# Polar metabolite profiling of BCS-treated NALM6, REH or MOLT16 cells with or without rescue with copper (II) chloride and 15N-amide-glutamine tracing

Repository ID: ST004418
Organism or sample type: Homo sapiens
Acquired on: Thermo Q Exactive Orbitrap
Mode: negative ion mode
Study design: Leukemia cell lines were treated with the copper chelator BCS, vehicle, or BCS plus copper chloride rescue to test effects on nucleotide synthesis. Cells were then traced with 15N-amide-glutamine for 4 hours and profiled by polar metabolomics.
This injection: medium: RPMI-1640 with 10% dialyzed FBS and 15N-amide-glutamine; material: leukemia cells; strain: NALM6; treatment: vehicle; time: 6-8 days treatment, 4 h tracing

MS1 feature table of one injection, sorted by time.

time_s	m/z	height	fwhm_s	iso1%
1147	268.910	3.0e5	7	-
1147	123.005	2.7e5	19	-
1147	268.940	2.7e5	11	-
1147	334.924	2.6e5	23	-
1147	354.893	2.5e5	4	-
1147	334.870	2.3e5	30	-
1147	683.775	2.3e5	12	122
1147	100.219	2.2e5	26	-
1147	83.726	2.2e5	29	-
1147	439.863	2.1e5	6	-
1147	269.042	1.5e5	9	-
1148	230.937	2.2e6	30	-
1148	646.790	2.1e5	7	-
1148	673.796	1.6e5	12	-
1148	272.922	2.2e6	7	-
1148	825.730	1.7e6	23	-
1148	732.093	1.1e6	17	-
1148	190.945	8.1e5	35	-
1148	792.242	8.1e5	19	-
1148	789.739	5.4e5	6	-
1148	707.770	5.0e5	14	-
1148	165.975	4.6e5	26	-
1148	150.964	4.4e5	29	-
1148	115.042	2.5e5	6	-
1148	364.880	2.5e5	4	-
1148	73.728	2.0e5	29	-
1148	334.730	1.9e5	7	-
1148	254.929	1.9e5	4	-
1148	634.298	1.8e5	7	-
1148	697.106	1.7e5	22	81
1148	614.302	1.7e5	10	-
1148	648.453	1.6e5	4	-
1148	227.949	1.6e5	6	-
1150	189.944	1.5e6	36	-
1150	228.923	1.0e6	29	-
1150	580.313	7.0e5	23	-
1150	294.921	6.4e5	27	-
1150	124.003	6.1e5	29	-
1150	334.880	6.1e5	25	-
1150	294.890	6.1e5	17	-
1150	825.061	4.5e5	12	-
1150	860.381	4.3e5	13	-
1150	378.886	4.1e5	18	-
1150	228.838	3.8e5	6	-
1150	590.816	2.9e5	18	-
1150	356.905	2.7e5	20	-
1150	749.763	2.7e5	14	-
1150	527.831	2.7e5	7	-
1150	76.200	2.5e5	10	-
1150	412.887	2.2e5	7	-
1150	82.087	2.1e5	6	-
1150	400.650	2.0e5	6	-
1150	386.881	2.0e5	12	-
1150	87.974	1.9e5	6	-
1150	294.767	1.8e5	7	-
1150	655.291	1.7e5	20	-
1150	334.929	1.6e5	18	-
1150	394.852	1.6e5	7	-
1150	507.335	1.3e5	4	-
1150	547.327	1.3e5	9	-
1151	347.908	2.2e5	10	-
1151	204.972	2.6e6	36	-
1151	895.369	8.5e5	23	-
1151	739.760	6.7e5	20	-
1151	185.977	6.0e5	38	-
1151	420.865	4.3e5	4	-
1151	188.949	4.0e5	9	-
1151	845.725	3.8e5	19	-
1151	813.736	3.5e5	10	-
1151	243.980	3.4e5	23	-
1151	732.427	2.9e5	12	-
1151	400.904	2.6e5	20	-
1151	147.031	2.4e5	13	-
1151	369.386	2.4e5	7	-
1151	310.955	1.7e5	12	-
1151	228.914	1.6e5	4	-
1151	297.914	1.5e5	3	-
1151	399.885	1.3e5	7	-
1151	408.856	1.3e5	10	-
1153	123.972	5.9e5	36	-
1153	228.917	3.8e5	13	-
1153	122.965	3.7e5	6	-
1153	73.978	2.4e5	6	-
1153	294.882	2.4e5	4	-
1153	400.911	1.4e5	10	-
1154	103.414	2.5e5	9	-
1154	225.969	2.4e5	25	-
1154	485.855	1.9e5	3	-
1154	438.866	1.7e5	28	-
1154	336.891	1.5e5	6	-
1156	162.969	8.6e5	13	-
1156	162.906	4.9e5	6	-
1156	228.841	4.3e5	6	-
1156	966.012	3.2e5	9	-
1156	294.771	2.2e5	6	-
1156	268.940	2.2e5	9	-
1156	349.390	2.0e5	4	-
1156	334.735	1.7e5	5	-
1157	394.966	2.3e6	3	18
1157	257.982	9.2e5	4	-
1157	306.986	2.9e5	6	-
1157	416.947	2.9e5	6	-
1157	456.941	2.7e5	6	-
1157	101.990	2.2e5	25	-
1157	866.718	2.0e5	10	-
1158	229.023	3.5e5	8	-
1158	188.932	3.2e5	6	-
1158	162.971	2.8e5	6	-
1158	228.917	2.7e5	7	-
1158	931.193	2.3e5	17	-
1158	860.715	2.0e5	9	-
1160	257.982	6.4e5	3	-
1160	838.392	2.7e5	12	-
1160	334.738	1.4e5	3	-
1161	162.906	3.7e5	9	-
1161	266.930	3.1e5	48	-
1161	122.933	1.8e5	10	-
1161	79.865	1.6e5	10	-
1161	295.036	1.4e5	6	-
1161	268.939	1.3e5	4	-
1163	825.395	1.7e5	9	-
1163	188.871	1.4e5	9	-
1163	114.021	1.3e5	6	-
1164	944.021	2.7e5	12	-
1164	99.009	2.6e5	35	-
1164	188.931	2.3e5	6	-
1164	767.748	2.2e5	12	-
1164	792.743	2.0e5	6	-
1164	888.041	1.4e5	4	-
1166	895.704	2.1e5	7	-
1166	979.342	2.1e5	12	-
1166	199.956	1.9e5	13	-
1166	909.036	1.6e5	4	-
1167	772.246	3.2e5	10	-
1169	162.956	2.2e5	9	-
1169	200.959	2.1e5	28	-
1170	394.966	1.0e6	10	16
1170	257.982	2.3e5	11	7
1170	162.907	1.8e5	10	-
1170	306.986	1.4e5	10	11
1170	134.987	1.3e5	19	-
1172	830.051	2.2e5	9	-
1172	878.708	1.4e5	13	-
1173	726.749	3.5e5	9	-
1173	779.731	3.2e5	7	18
1173	746.745	3.1e5	9	-
1173	832.713	2.7e5	9	-
1173	852.711	2.6e5	10	-
1173	794.729	2.3e5	7	-
1173	905.692	2.0e5	9	-
1173	843.382	1.8e5	6	-
1173	900.694	1.6e5	7	-
1173	808.060	1.6e5	7	-
1174	640.781	3.8e5	8	16
1175	673.767	4.3e5	8	20
1175	693.763	3.3e5	7	23
1175	567.802	3.1e5	7	10
1175	946.665	3.1e5	9	-
1175	799.728	2.5e5	9	-
1175	885.695	1.6e5	10	-
1175	461.838	1.4e5	6	-
1175	807.714	1.4e5	6	-
1176	375.870	5.6e5	9	10
1176	587.799	2.0e5	9	-
1176	408.856	8.8e5	8	-
1176	116.930	7.3e5	19	-
1176	355.873	6.4e5	9	9
1176	628.772	6.0e5	8	14
1176	840.700	5.8e5	7	-
1176	620.785	4.7e5	7	15
1176	562.800	4.1e5	10	7
1176	734.736	4.0e5	9	-
1176	701.750	2.5e5	7	-
1176	648.768	2.5e5	6	26
1176	681.754	2.2e5	7	29
1176	754.732	2.1e5	6	30
1176	787.718	1.8e5	7	-
1177	456.835	1.0e6	10	5
1177	522.807	6.1e5	10	6
1178	962.639	2.4e5	7	-
1178	595.786	2.0e5	6	21
1178	742.722	1.8e5	6	-
1178	689.741	1.8e5	6	48
1178	603.773	1.7e5	4	28
1178	762.719	1.6e5	6	-
1178	709.736	1.5e5	6	-
1178	194.907	1.5e5	12	-
1178	575.789	1.5e5	7	28
1178	795.706	1.5e5	6	-
1179	416.843	2.2e6	9	6
1179	350.871	2.1e6	11	-
1179	363.861	3.2e5	6	25
1179	636.759	1.8e5	7	30
1179	656.755	1.5e5	6	31
1179	583.776	1.3e5	6	29
1179	644.746	3.6e5	7	28
1179	424.830	3.3e5	8	25
1179	750.709	2.9e5	6	-
1179	856.674	2.8e5	7	-
1179	383.857	2.0e5	6	27
